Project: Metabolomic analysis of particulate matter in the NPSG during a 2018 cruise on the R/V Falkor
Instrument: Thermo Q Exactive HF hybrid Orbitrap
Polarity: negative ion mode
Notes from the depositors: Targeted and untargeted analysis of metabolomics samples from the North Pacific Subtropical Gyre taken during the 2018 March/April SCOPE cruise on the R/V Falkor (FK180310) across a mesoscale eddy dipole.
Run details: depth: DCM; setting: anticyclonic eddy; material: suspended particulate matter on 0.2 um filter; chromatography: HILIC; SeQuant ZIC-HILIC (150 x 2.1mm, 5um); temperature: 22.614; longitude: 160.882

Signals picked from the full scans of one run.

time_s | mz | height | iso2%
1040 | 138.030 | 1.4e5 | -
1040 | 135.030 | 1.1e5 | -
1040 | 133.059 | 1.0e5 | -
1040 | 94.004 | 9.7e4 | -
1041 | 138.066 | 2.6e5 | -
1041 | 96.008 | 1.2e5 | -
1046 | 61.036 | 2.2e5 | -
1047 | 60.979 | 1.6e5 | -
1047 | 129.018 | 7.6e4 | -
1048 | 159.067 | 3.3e5 | -
1048 | 134.071 | 1.5e5 | -
1048 | 204.089 | 1.4e5 | -
1048 | 116.024 | 1.3e5 | -
1048 | 98.035 | 1.0e5 | -
1049 | 80.964 | 3.1e5 | -
1049 | 60.975 | 1.7e5 | -
1049 | 198.955 | 9.9e4 | -
1050 | 123.019 | 1.9e5 | -
1050 | 135.055 | 1.6e5 | -
1050 | 140.046 | 1.3e5 | -
1050 | 219.088 | 1.1e5 | -
1050 | 139.050 | 1.1e5 | -
1050 | 125.899 | 9.5e4 | -
1050 | 112.039 | 9.1e4 | -
1050 | 272.924 | 7.7e4 | -
1050 | 111.019 | 2.0e5 | -
1050 | 133.059 | 1.2e5 | -
1051 | 172.062 | 1.8e5 | -
1051 | 135.019 | 1.1e5 | -
1051 | 346.872 | 9.6e4 | -
1053 | 89.023 | 9.9e4 | -
1054 | 93.008 | 3.1e5 | -
1054 | 94.913 | 1.7e5 | -
1054 | 166.061 | 1.7e5 | -
1054 | 69.008 | 1.6e5 | -
1054 | 198.078 | 1.6e5 | -
1054 | 202.073 | 1.6e5 | -
1054 | 178.062 | 1.6e5 | -
1054 | 94.004 | 1.6e5 | -
1054 | 96.911 | 1.5e5 | -
1054 | 138.030 | 1.5e5 | -
1054 | 96.056 | 1.3e5 | -
1054 | 201.077 | 1.2e5 | -
1054 | 76.003 | 1.1e5 | -
1054 | 84.008 | 1.1e5 | -
1054 | 190.073 | 1.1e5 | -
1054 | 117.019 | 9.2e4 | -
1054 | 100.039 | 9.2e4 | -
1055 | 173.082 | 1.6e5 | -
1055 | 259.119 | 1.1e5 | -
1055 | 171.102 | 8.5e4 | -
1055 | 171.138 | 7.8e4 | -
1055 | 214.081 | 7.6e4 | -
1056 | 177.077 | 2.3e5 | -
1056 | 116.927 | 1.8e5 | -
1056 | 108.056 | 1.1e5 | -
1056 | 94.029 | 9.7e4 | -
1056 | 135.067 | 6.6e4 | -
1057 | 60.974 | 1.3e5 | -
1057 | 143.070 | 9.9e4 | -
1058 | 61.027 | 2.4e5 | -
1059 | 134.981 | 6.6e5 | -
1060 | 61.017 | 2.8e5 | -
1060 | 121.028 | 1.3e5 | -
1060 | 157.015 | 1.3e5 | -
1061 | 60.957 | 2.2e5 | -
1061 | 61.115 | 6.5e5 | -
1061 | 60.870 | 6.1e5 | -
1061 | 80.011 | 1.1e5 | -
1062 | 61.017 | 5.0e5 | -
1063 | 105.959 | 1.1e5 | -
1064 | 94.963 | 1.2e5 | -
1065 | 192.972 | 2.4e5 | -
1066 | 136.051 | 6.9e5 | -
1066 | 65.013 | 6.3e5 | -
1066 | 92.024 | 6.0e5 | -
1066 | 82.029 | 6.0e5 | -
1066 | 110.035 | 4.1e5 | -
1066 | 125.035 | 3.3e5 | -
1066 | 108.019 | 3.0e5 | -
1066 | 93.008 | 2.4e5 | -
1066 | 69.008 | 2.3e5 | -
1066 | 96.911 | 1.9e5 | -
1066 | 166.061 | 1.5e5 | -
1066 | 152.046 | 1.5e5 | -
1066 | 60.978 | 1.5e5 | -
1066 | 140.046 | 1.4e5 | -
1066 | 139.050 | 1.3e5 | -
1066 | 61.009 | 1.3e5 | -
1066 | 104.024 | 1.2e5 | -
1066 | 127.050 | 1.2e5 | -
1066 | 92.959 | 9.4e4 | -
1066 | 183.067 | 8.3e4 | -
1066 | 89.013 | 8.1e4 | -
1067 | 134.035 | 5.9e5 | -
1067 | 122.035 | 5.1e5 | -
1067 | 162.067 | 2.4e5 | -
1067 | 172.062 | 1.2e5 | -
1067 | 173.083 | 1.2e5 | -
1067 | 129.091 | 1.2e5 | -
1067 | 133.059 | 9.3e4 | -
1068 | 100.039 | 1.6e5 | -
1068 | 190.073 | 1.5e5 | -
1068 | 256.947 | 1.3e5 | -
1068 | 96.056 | 1.2e5 | -
1068 | 185.082 | 1.1e5 | -
1068 | 184.062 | 8.4e4 | -
1069 | 119.024 | 1.8e5 | -
1070 | 101.023 | 1.2e5 | -
1070 | 89.023 | 1.2e5 | -
1070 | 173.977 | 8.3e4 | -
1071 | 90.009 | 1.9e5 | -
1071 | 113.035 | 1.8e5 | -
1071 | 160.051 | 1.6e5 | -
1071 | 198.078 | 1.6e5 | -
1071 | 96.008 | 1.5e5 | -
1071 | 134.071 | 1.4e5 | -
1071 | 201.077 | 1.3e5 | -
1071 | 137.940 | 1.1e5 | -
1071 | 178.062 | 1.1e5 | -
1071 | 219.088 | 7.5e4 | -
1072 | 249.971 | 1.1e5 | -
1072 | 133.984 | 5.2e5 | -
1072 | 160.979 | 9.9e4 | -
1072 | 94.029 | 9.5e4 | -
1072 | 157.015 | 9.3e4 | -
1073 | 150.959 | 1.5e5 | -
1074 | 259.119 | 1.0e5 | -
1075 | 213.073 | 9.5e4 | -
1075 | 207.953 | 8.4e4 | -
1076 | 134.960 | 1.2e5 | -
1077 | 60.974 | 1.6e5 | -
1077 | 289.130 | 7.2e4 | -
1079 | 61.009 | 1.5e5 | -
1079 | 94.963 | 1.3e5 | -
1079 | 178.062 | 1.1e5 | -
1079 | 249.970 | 1.0e5 | -
1080 | 61.009 | 1.8e5 | -
1080 | 172.062 | 1.4e5 | -
1080 | 150.030 | 1.3e5 | -
1080 | 120.019 | 1.2e5 | -
1080 | 139.050 | 1.1e5 | -
1081 | 60.974 | 1.7e5 | -
1081 | 78.918 | 1.7e5 | -
1081 | 146.035 | 1.6e5 | -
1081 | 133.059 | 8.4e4 | -
1082 | 80.011 | 9.6e4 | -
1082 | 152.046 | 1.4e5 | -
1082 | 94.029 | 1.2e5 | -
1082 | 108.038 | 8.9e4 | -
1083 | 60.967 | 6.2e5 | -
1083 | 171.138 | 9.5e4 | -
1084 | 69.008 | 2.2e5 | -
1084 | 84.019 | 1.6e5 | -
1084 | 138.030 | 1.2e5 | -
1084 | 137.046 | 1.1e5 | -
1084 | 162.078 | 8.7e4 | -
1087 | 134.981 | 5.4e5 | -
1087 | 150.066 | 4.2e5 | -
1087 | 66.009 | 4.1e5 | -
1087 | 121.040 | 2.7e5 | -
1087 | 96.056 | 1.5e5 | -
1087 | 166.061 | 1.3e5 | -
1088 | 60.869 | 5.9e5 | -
1088 | 131.035 | 3.6e5 | -
1088 | 149.962 | 1.3e5 | -
1088 | 191.057 | 1.3e5 | -
1088 | 164.082 | 9.2e4 | -
1089 | 60.974 | 1.9e5 | -
1089 | 94.992 | 1.1e5 | -
1089 | 143.070 | 1.0e5 | -
1090 | 61.998 | 1.7e5 | -
1090 | 61.005 | 1.3e5 | -
1091 | 121.028 | 1.3e5 | -
1091 | 95.979 | 1.2e5 | -
1092 | 105.959 | 1.0e5 | -
1093 | 60.870 | 6.2e5 | -
1093 | 159.067 | 4.3e5 | -
1093 | 227.347 | 2.0e5 | -
1093 | 190.073 | 1.3e5 | -
1093 | 134.071 | 1.2e5 | -
1093 | 158.047 | 1.0e5 | -
1093 | 89.023 | 1.0e5 | -
1093 | 119.060 | 1.0e5 | -
1093 | 60.957 | 2.8e5 | -
1095 | 198.956 | 8.8e4 | -
1096 | 107.024 | 3.8e5 | -
1096 | 96.008 | 1.9e5 | -
1096 | 166.061 | 1.8e5 | -
1096 | 116.024 | 1.7e5 | -
1096 | 110.043 | 1.6e5 | -
1096 | 123.019 | 1.6e5 | -
1096 | 139.050 | 1.5e5 | -
1096 | 140.046 | 1.4e5 | -
1096 | 108.056 | 1.2e5 | -
1096 | 96.056 | 1.2e5 | -
1096 | 96.911 | 1.1e5 | -
1097 | 175.062 | 3.7e5 | -
1097 | 133.040 | 2.1e5 | -
1097 | 165.078 | 1.1e5 | -
1098 | 213.149 | 1.0e5 | -
1099 | 95.979 | 1.1e5 | -
1099 | 128.034 | 7.5e4 | -
1101 | 157.015 | 9.7e4 | -
1103 | 238.949 | 1.0e5 | -
1104 | 256.947 | 1.3e5 | -
1104 | 85.028 | 1.2e5 | -
1104 | 84.008 | 1.2e5 | -
1105 | 61.001 | 5.7e5 | -
1105 | 101.023 | 1.6e5 | -
1106 | 227.344 | 1.8e5 | -
1109 | 60.973 | 2.1e5 | -
1109 | 61.009 | 1.5e5 | -
1110 | 130.040 | 6.0e5 | -
1110 | 119.024 | 3.0e5 | -
1110 | 173.046 | 3.0e5 | -
1110 | 161.046 | 2.9e5 | -
1110 | 144.056 | 2.8e5 | -
1110 | 146.035 | 2.5e5 | -
1110 | 116.024 | 2.3e5 | -
1110 | 164.046 | 2.1e5 | -
1110 | 135.055 | 2.1e5 | -
1110 | 172.062 | 2.0e5 | -
1110 | 216.089 | 1.8e5 | -
1110 | 94.029 | 1.8e5 | -
1110 | 96.056 | 1.7e5 | -
1110 | 140.046 | 1.6e5 | -
1110 | 142.040 | 1.5e5 | -
1110 | 178.061 | 1.5e5 | -
1110 | 165.077 | 1.4e5 | -
1110 | 110.043 | 1.3e5 | -
1110 | 94.004 | 1.3e5 | -
1110 | 100.039 | 1.3e5 | -
1110 | 203.093 | 1.2e5 | -
1110 | 185.082 | 1.2e5 | -
1111 | 163.062 | 6.4e5 | -
1111 | 120.056 | 5.8e5 | -
1111 | 118.040 | 5.8e5 | -
1111 | 134.981 | 5.8e5 | -
1111 | 157.051 | 5.0e5 | -
1111 | 133.051 | 4.8e5 | -
1111 | 175.062 | 4.7e5 | -
1111 | 121.040 | 3.8e5 | -
1111 | 90.009 | 3.6e5 | -
1111 | 147.067 | 3.6e5 | -
1111 | 189.078 | 3.5e5 | -
1111 | 162.067 | 3.2e5 | -
1111 | 149.046 | 2.9e5 | -
1111 | 202.073 | 2.6e5 | -
1111 | 133.040 | 2.5e5 | -
1111 | 198.078 | 2.0e5 | -
1111 | 201.077 | 1.6e5 | -
1111 | 174.067 | 1.3e5 | -
1111 | 179.057 | 8.6e4 | -
1112 | 138.066 | 3.1e5 | -
1112 | 134.071 | 2.4e5 | -
1112 | 127.050 | 1.6e5 | -
1112 | 135.030 | 1.5e5 | -
1112 | 123.019 | 1.4e5 | -
1112 | 184.062 | 1.3e5 | -
1112 | 129.091 | 1.1e5 | -
1112 | 188.954 | 1.1e5 | -
1112 | 100.003 | 1.0e5 | -
1112 | 135.067 | 9.3e4 | -
1113 | 142.962 | 1.0e5 | -
1113 | 160.062 | 9.1e4 | -
1114 | 173.083 | 1.9e5 | -
1114 | 69.008 | 1.6e5 | -
1114 | 191.057 | 1.5e5 | -
1114 | 94.913 | 1.5e5 | -
1114 | 193.073 | 1.4e5 | -
1114 | 96.911 | 1.3e5 | -
1114 | 219.088 | 1.2e5 | -
1114 | 151.050 | 1.1e5 | -
1114 | 210.078 | 9.5e4 | -
1114 | 258.944 | 8.0e4 | -
1115 | 131.035 | 6.1e5 | -
1115 | 166.061 | 1.8e5 | -
1115 | 98.966 | 1.5e5 | -
1115 | 138.030 | 1.2e5 | -
1115 | 139.050 | 1.3e5 | -
1117 | 61.027 | 3.0e5 | -
1117 | 67.029 | 1.7e5 | -
1117 | 60.978 | 1.4e5 | -
1117 | 256.947 | 1.2e5 | -
1117 | 171.138 | 9.4e4 | -
1119 | 227.343 | 1.8e5 | -
1121 | 174.974 | 7.4e4 | -
1122 | 128.034 | 1.0e5 | -
1123 | 256.947 | 1.7e5 | -
1123 | 135.970 | 1.5e5 | -
1124 | 61.017 | 5.7e5 | -
1124 | 95.024 | 4.2e5 | -
1124 | 69.008 | 1.8e5 | -
1124 | 120.019 | 1.4e5 | -
1124 | 277.130 | 1.1e5 | -
1124 | 151.050 | 1.0e5 | -
1124 | 188.954 | 8.7e4 | -
1125 | 110.035 | 4.0e5 | -
1125 | 108.019 | 3.4e5 | -
1125 | 96.008 | 1.8e5 | -
1125 | 166.061 | 1.3e5 | -
1125 | 76.987 | 1.2e5 | -
1125 | 178.062 | 1.1e5 | -
1125 | 95.979 | 1.1e5 | -
1125 | 139.050 | 1.1e5 | -
1125 | 61.998 | 1.8e5 | -
1125 | 100.039 | 1.4e5 | -
1125 | 84.008 | 1.4e5 | -
1125 | 213.149 | 9.6e4 | -
1127 | 61.009 | 1.7e5 | -
1127 | 129.018 | 9.4e4 | -
1127 | 174.941 | 9.4e4 | -
1128 | 61.009 | 1.7e5 | -
1128 | 94.029 | 1.5e5 | -
1129 | 60.870 | 6.0e5 | -
1129 | 215.093 | 1.1e5 | -
1129 | 125.899 | 1.0e5 | -
1132 | 60.974 | 1.7e5 | -
1132 | 127.039 | 1.3e5 | -
1132 | 105.959 | 1.0e5 | -
1132 | 95.979 | 9.7e4 | -
1133 | 61.017 | 5.3e5 | -
1133 | 133.059 | 1.2e5 | -
1134 | 60.957 | 3.0e5 | -
1134 | 60.977 | 1.5e5 | -
1135 | 60.974 | 1.6e5 | -
1136 | 201.077 | 1.8e5 | -
1136 | 101.023 | 1.1e5 | -
1137 | 129.091 | 1.1e5 | -
1137 | 185.082 | 9.9e4 | -
1138 | 60.870 | 5.3e5 | -
1139 | 138.030 | 1.4e5 | -
1139 | 127.050 | 1.4e5 | -
1139 | 89.023 | 1.4e5 | -
1139 | 165.077 | 9.0e4 | -
1140 | 107.024 | 4.3e5 | -
1140 | 125.035 | 3.0e5 | -
1140 | 164.046 | 2.3e5 | -
1140 | 133.040 | 2.0e5 | -
1140 | 339.904 | 1.7e5 | -
1140 | 120.019 | 1.6e5 | -
1140 | 119.060 | 1.3e5 | -
1140 | 110.024 | 1.1e5 | -
1140 | 96.008 | 9.3e4 | -
1140 | 116.927 | 8.4e4 | -
1141 | 157.051 | 4.4e5 | -
1141 | 66.009 | 3.9e5 | -
1141 | 124.051 | 3.3e5 | -
1141 | 111.055 | 2.8e5 | -
1141 | 99.019 | 2.8e5 | -
1141 | 61.027 | 2.6e5 | -
1141 | 98.966 | 1.4e5 | -
1141 | 178.061 | 1.2e5 | -
1141 | 143.070 | 9.5e4 | -
1141 | 109.941 | 8.6e4 | -
1144 | 215.093 | 8.9e4 | -
1145 | 213.073 | 1.1e5 | -
1145 | 272.924 | 1.0e5 | -
1145 | 166.054 | 9.3e4 | -
1146 | 105.959 | 1.3e5 | -
1147 | 249.970 | 1.2e5 | -
1147 | 69.008 | 2.0e5 | -
1147 | 227.343 | 1.8e5 | -
1147 | 108.055 | 1.2e5 | -
1148 | 135.944 | 4.8e5 | -
1149 | 60.870 | 5.9e5 | -
1149 | 61.027 | 2.6e5 | -
1149 | 277.130 | 1.3e5 | -
1149 | 109.941 | 1.2e5 | -
1149 | 155.999 | 1.0e5 | -
1150 | 157.015 | 1.1e5 | -
1150 | 171.138 | 1.1e5 | -
1151 | 66.009 | 5.3e5 | -
1151 | 94.963 | 1.3e5 | -
1151 | 98.035 | 1.3e5 | -
1151 | 203.093 | 1.1e5 | -
1151 | 174.078 | 8.4e4 | -
1152 | 111.019 | 2.7e5 | -
1152 | 96.056 | 1.5e5 | -
1152 | 135.030 | 1.2e5 | -
1152 | 191.057 | 7.9e4 | -
1153 | 137.940 | 1.8e5 | -
1153 | 134.071 | 1.1e5 | -
1153 | 110.024 | 1.0e5 | -
1153 | 137.046 | 8.5e4 | -
1153 | 222.915 | 8.0e4 | -
1155 | 116.933 | 1.3e5 | -
1156 | 135.944 | 4.6e5 | -
1156 | 76.987 | 1.5e5 | -
1157 | 101.023 | 1.1e5 | -
1158 | 118.040 | 6.3e5 | -
1158 | 146.071 | 2.8e5 | -
1158 | 216.089 | 1.8e5 | -
1158 | 190.073 | 1.7e5 | -
1158 | 228.089 | 1.6e5 | -
1158 | 191.093 | 1.3e5 | -
1158 | 256.947 | 1.2e5 | -
1158 | 151.051 | 1.1e5 | -
1158 | 60.870 | 5.7e5 | -
